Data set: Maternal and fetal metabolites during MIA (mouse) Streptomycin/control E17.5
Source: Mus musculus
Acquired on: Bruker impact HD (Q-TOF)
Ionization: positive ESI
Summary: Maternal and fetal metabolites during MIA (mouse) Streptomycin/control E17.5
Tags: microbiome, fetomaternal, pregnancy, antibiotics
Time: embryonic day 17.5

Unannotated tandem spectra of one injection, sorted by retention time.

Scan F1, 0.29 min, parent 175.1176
<peak_mz>84.080 112.076 115.084 116.072 129.102 130.094 132.062 138.997 157.014 158.073 158.093 159.056 159.076 160.964 172.902 175.118</peak_mz>
<ab>42 215 44 259 123 110 31 34 65 23 55 55 230 17 21 1000</ab>

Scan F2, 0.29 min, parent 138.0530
<peak_mz>80.948 84.041 92.048 93.044 94.068 95.052 98.991 121.040 138.053</peak_mz>
<ab>155 22 34 30 39 43 49 258 1000</ab>

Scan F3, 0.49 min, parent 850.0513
<peak_mz>136.077 411.945 543.970 675.978 676.969 808.003 808.989 850.046</peak_mz>
<ab>41 50 54 184 73 1000 145 250</ab>

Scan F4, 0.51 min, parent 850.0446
<peak_mz>635.971 807.918 807.999 809.001 850.043</peak_mz>
<ab>59 42 1000 125 280</ab>

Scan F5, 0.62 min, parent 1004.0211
<peak_mz>335.925 414.939 437.488 468.807 542.323 545.148 545.921 552.443 564.917 565.967 576.844 606.761 611.361 758.278 769.945 800.652 808.035 830.740 864.462 864.708 893.523 904.559 920.792 921.988 922.033 927.765 943.893 944.000 944.868 944.910 944.989 948.740 951.743 982.653 999.226 1001.151</peak_mz>
<ab>59 74 63 107 70 93 81 59 67 59 70 59 59 96 67 59 78 74 74 56 81 70 81 67 56 119 104 1000 52 85 292 93 56 59 74 70</ab>

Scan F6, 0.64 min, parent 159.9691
<peak_mz>97.969 113.962 114.969 115.972 117.933 118.944 129.014 131.976 136.952 141.092 141.936 142.985 153.956 159.968</peak_mz>
<ab>247 212 57 60 89 66 92 76 73 41 82 89 60 1000</ab>

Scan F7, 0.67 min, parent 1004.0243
<peak_mz>86.095 117.984 210.045 350.013 503.848 538.813 549.242 555.668 666.715 677.920 677.985 728.480 780.298 789.985 811.788 824.875 847.718 901.992 922.016 931.989 943.989 944.965 945.014 945.965 946.568 949.598 988.027</peak_mz>
<ab>70 46 55 58 78 46 46 72 58 55 46 55 104 64 61 49 58 46 70 46 1000 110 229 46 49 49 41</ab>

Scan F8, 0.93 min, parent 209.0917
<peak_mz>75.014 84.960 94.064 117.975 118.065 127.109 136.073 137.077 143.998 146.062 147.061 150.055 151.027 151.060 151.865 162.956 163.021 164.030 167.000 168.955 174.055 175.049 179.971 181.952 182.972 186.927 191.920 192.063 193.010 193.068 209.090</peak_mz>
<ab>56 237 813 126 157 71 748 96 111 187 96 106 116 91 76 96 131 81 151 121 237 96 101 192 141 61 106 465 106 141 1000</ab>

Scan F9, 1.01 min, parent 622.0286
<peak_mz>86.976 129.945 131.954 165.963 241.977 245.940 246.915 247.925 249.991 265.984 267.943 269.933 290.911 305.953 329.956 330.971 333.918 333.950 334.255 334.943 373.968 393.966 395.970 453.894 469.945 475.933 475.996 477.995 494.007 500.907 512.376 540.002 541.010 552.820 599.453 622.030</peak_mz>
<ab>46 37 34 34 31 83 31 37 28 29 58 35 34 37 31 28 32 28 42 31 28 60 38 34 34 35 63 53 31 48 38 110 29 46 37 1000</ab>

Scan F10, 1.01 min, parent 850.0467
<peak_mz>335.929 359.947 411.947 658.104 675.977 676.983 715.733 807.998 808.990 848.528 850.039</peak_mz>
<ab>40 62 52 40 99 56 52 1000 170 47 296</ab>

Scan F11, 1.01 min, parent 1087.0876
<peak_mz>166.087 533.454 790.719 922.007 923.019</peak_mz>
<ab>102 50 44 1000 144</ab>

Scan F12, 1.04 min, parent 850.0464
<peak_mz>188.054 256.961 278.007 299.940 337.001 363.895 487.749 525.166 543.957 543.991 645.736 655.960 675.979 695.970 696.009 770.288 807.873 808.005 809.010 850.045</peak_mz>
<ab>44 61 43 61 44 51 44 43 54 50 51 48 141 53 46 55 73 1000 144 323</ab>

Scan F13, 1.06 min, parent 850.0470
<peak_mz>156.004 183.969 216.959 227.932 240.033 245.943 267.996 276.975 320.926 412.318 479.903 563.958 584.792 675.980 800.107 805.400 807.847 808.002 809.011 810.018 850.044</peak_mz>
<ab>78 44 51 48 51 46 44 42 44 57 57 48 63 139 49 61 70 1000 215 61 447</ab>

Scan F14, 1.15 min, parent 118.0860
<peak_mz>108.955 118.084</peak_mz>
<ab>82 1000</ab>

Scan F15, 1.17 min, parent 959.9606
<peak_mz>82.943 247.929 256.943 258.764 299.922 317.943 396.952 439.830 460.834 545.929 563.961 571.787 589.702 608.690 635.962 643.490 669.919 708.722 745.927 769.886 789.978 792.891 802.346 808.727 812.203 815.191 831.713 844.269 847.743 856.986 922.006 922.060 924.008 926.908 957.977 959.968</peak_mz>
<ab>107 50 84 50 92 103 138 96 80 84 50 119 69 80 96 80 61 46 54 50 54 73 73 50 80 69 88 115 57 134 280 80 54 54 134 1000</ab>

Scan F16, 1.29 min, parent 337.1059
<peak_mz>155.910 192.889 194.997 199.015 248.920 255.887 258.862 264.943 279.040 293.122 317.892 335.245 337.106</peak_mz>
<ab>103 95 99 107 111 48 56 99 119 79 111 52 1000</ab>

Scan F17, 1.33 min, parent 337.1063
<peak_mz>113.098 187.009 217.071 236.206 244.938 304.019 308.863 309.860 325.925 335.174 337.106</peak_mz>
<ab>76 47 91 105 43 120 69 65 120 94 1000</ab>

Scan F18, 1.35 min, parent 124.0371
<peak_mz>91.027 124.038</peak_mz>
<ab>107 1000</ab>

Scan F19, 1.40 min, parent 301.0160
<peak_mz>107.066 129.998 146.012 152.112 159.082 167.076 168.052 185.081 186.091 199.097 204.032 205.015 205.038 216.265 221.057 222.041 222.064 223.053 227.023 236.190 254.043 258.063 264.972 276.047 276.076 277.075 280.068 290.693 291.088 301.015</peak_mz>
<ab>133 116 90 90 112 86 120 240 202 73 219 103 73 129 1000 107 86 361 82 73 73 159 129 103 275 82 77 82 124 159</ab>

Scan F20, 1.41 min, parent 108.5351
<peak_mz>87.001 93.057 95.013 96.011</peak_mz>
<ab>397 365 413 1000</ab>

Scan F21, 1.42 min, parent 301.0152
<peak_mz>130.036 165.017 166.077 169.062 171.077 184.072 185.080 186.088 199.119 204.023 219.055 221.057 223.057 245.070 258.062 259.009 264.082 268.080 277.097 286.128 299.194 301.015</peak_mz>
<ab>46 57 55 46 84 55 258 282 99 75 57 1000 113 51 91 57 62 60 57 53 42 344</ab>

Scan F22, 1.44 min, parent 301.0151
<peak_mz>102.089 128.003 128.064 136.946 150.091 154.944 157.043 158.076 169.064 181.035 183.019 183.119 185.081 186.056 186.092 186.130 192.967 204.033 206.025 219.041 220.972 221.058 221.250 222.057 223.056 228.057 231.105 246.062 246.991 255.911 256.089 264.075 276.073 278.077 299.252 301.013</peak_mz>
<ab>95 71 61 75 116 105 85 68 160 119 82 85 503 119 517 61 88 184 65 129 173 1000 61 167 544 119 160 75 68 54 61 119 442 71 71 673</ab>

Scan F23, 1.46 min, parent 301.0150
<peak_mz>107.065 111.866 136.062 169.060 170.071 184.073 185.079 186.088 187.007 204.035 214.979 219.046 221.058 222.064 223.050 276.080 294.086 294.920 301.012</peak_mz>
<ab>61 50 54 65 49 46 157 654 47 46 43 71 1000 221 168 92 58 40 357</ab>

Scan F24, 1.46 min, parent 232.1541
<peak_mz>83.085 85.028 86.029 114.975 128.951 142.068 144.961 153.951 173.083 183.023 185.989 189.941 205.042 221.062 223.051 228.963 232.157</peak_mz>
<ab>90 697 115 77 209 77 128 145 175 103 56 73 98 389 103 111 1000</ab>

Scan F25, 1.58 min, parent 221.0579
<peak_mz>107.061 120.051 121.022 139.019 139.924 150.978 152.956 171.076 173.991 185.081 186.091 187.095 196.956 221.056</peak_mz>
<ab>55 108 55 53 25 51 49 47 49 325 323 53 42 1000</ab>

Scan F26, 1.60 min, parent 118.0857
<peak_mz>107.950 118.085</peak_mz>
<ab>38 1000</ab>

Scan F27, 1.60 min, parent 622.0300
<peak_mz>144.067 163.010 182.969 183.956 184.964 206.965 207.916 240.089 246.919 247.937 250.802 254.082 311.947 320.093 331.951 332.955 353.946 356.437 359.235 386.182 396.026 412.931 456.098 456.211 472.495 477.975 480.184 489.507 502.013 512.986 540.017 556.242 558.037 574.005 583.531 622.029</peak_mz>
<ab>33 51 40 42 34 34 34 47 48 56 55 36 40 34 34 39 36 58 36 39 45 42 34 73 45 39 33 62 33 36 69 33 31 45 34 1000</ab>

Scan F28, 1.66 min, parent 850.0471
<peak_mz>88.924 184.931 197.092 228.094 245.936 269.008 299.931 345.906 384.189 390.201 402.388 431.931 477.808 488.899 494.195 494.949 496.836 553.907 560.426 563.981 601.988 655.935 655.969 675.770 675.973 680.829 685.488 725.834 737.733 792.001 807.999 809.002 825.888 847.216 847.772 850.043</peak_mz>
<ab>59 46 49 57 60 49 75 55 48 49 46 55 48 46 49 48 77 64 48 64 48 59 51 46 139 57 46 48 48 55 1000 168 71 53 48 419</ab>

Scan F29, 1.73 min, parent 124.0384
<peak_mz>78.036 84.958 90.945 96.043 113.965 124.038</peak_mz>
<ab>69 122 30 69 44 1000</ab>

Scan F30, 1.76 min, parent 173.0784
<peak_mz>98.066 125.054 131.924 132.000 133.003 139.109 147.001 147.035 148.977 149.939 150.015 150.986 151.035 151.070 151.930 151.962 160.053 167.952 173.076</peak_mz>
<ab>67 111 74 40 64 50 114 64 77 211 245 87 50 94 50 64 114 91 1000</ab>
